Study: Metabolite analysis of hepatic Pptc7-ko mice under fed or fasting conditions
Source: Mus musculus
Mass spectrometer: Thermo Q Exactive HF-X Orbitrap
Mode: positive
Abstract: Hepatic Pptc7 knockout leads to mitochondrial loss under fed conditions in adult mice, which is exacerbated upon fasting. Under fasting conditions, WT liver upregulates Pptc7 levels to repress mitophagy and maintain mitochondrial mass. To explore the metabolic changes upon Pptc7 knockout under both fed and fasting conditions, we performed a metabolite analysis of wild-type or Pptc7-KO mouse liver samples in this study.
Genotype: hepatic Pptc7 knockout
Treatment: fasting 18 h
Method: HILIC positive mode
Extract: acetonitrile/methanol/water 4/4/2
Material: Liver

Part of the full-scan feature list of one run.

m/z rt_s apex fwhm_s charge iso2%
284.9716 569 3.7e5 7 - -
269.0801 569 3.4e5 5 - -
665.4591 570 3.9e5 43 - -
780.5500 572 2.0e6 3 1 -
782.5665 572 7.9e5 8 - -
828.5498 572 7.6e5 3 1 -
804.5496 572 6.2e5 3 1 -
808.5804 572 4.0e5 3 - -
796.5239 572 3.4e5 3 - -
106.0864 573 9.0e5 8 - -
119.0815 574 1.5e6 6 - -
225.2069 574 1.0e6 39 - -
103.8480 574 5.3e5 7 - -
95.0607 577 5.8e5 4 - -
710.1369 577 3.8e5 4 - -
74.0970 578 2.7e6 39 - -
688.1550 578 1.0e6 4 1 8
128.9534 578 6.0e5 20 - -
104.3676 578 4.1e5 3 - -
201.1957 579 3.4e5 34 - -
156.0418 581 2.4e6 3 1 -
198.0870 582 2.8e6 6 - -
113.1074 583 4.0e5 39 - -
497.1329 583 3.3e5 6 1 -
95.0607 583 1.0e6 12 - -
269.1239 583 9.5e5 5 1 -
378.1322 583 8.0e5 4 1 -
148.0342 583 6.2e5 11 - -
164.1279 583 5.6e5 10 - -
136.0867 583 4.9e5 5 - -
163.0475 583 4.1e5 7 - -
270.1120 583 3.9e5 5 - -
158.1285 583 3.6e5 7 - -
88.0761 584 1.4e6 8 - -
255.0647 586 6.6e5 5 - -
277.0466 586 3.2e5 5 - -
160.0340 586 1.4e6 5 1 -
157.0969 586 1.3e6 6 1 -
685.4343 586 8.9e5 29 1 -
227.0068 586 8.0e5 4 - -
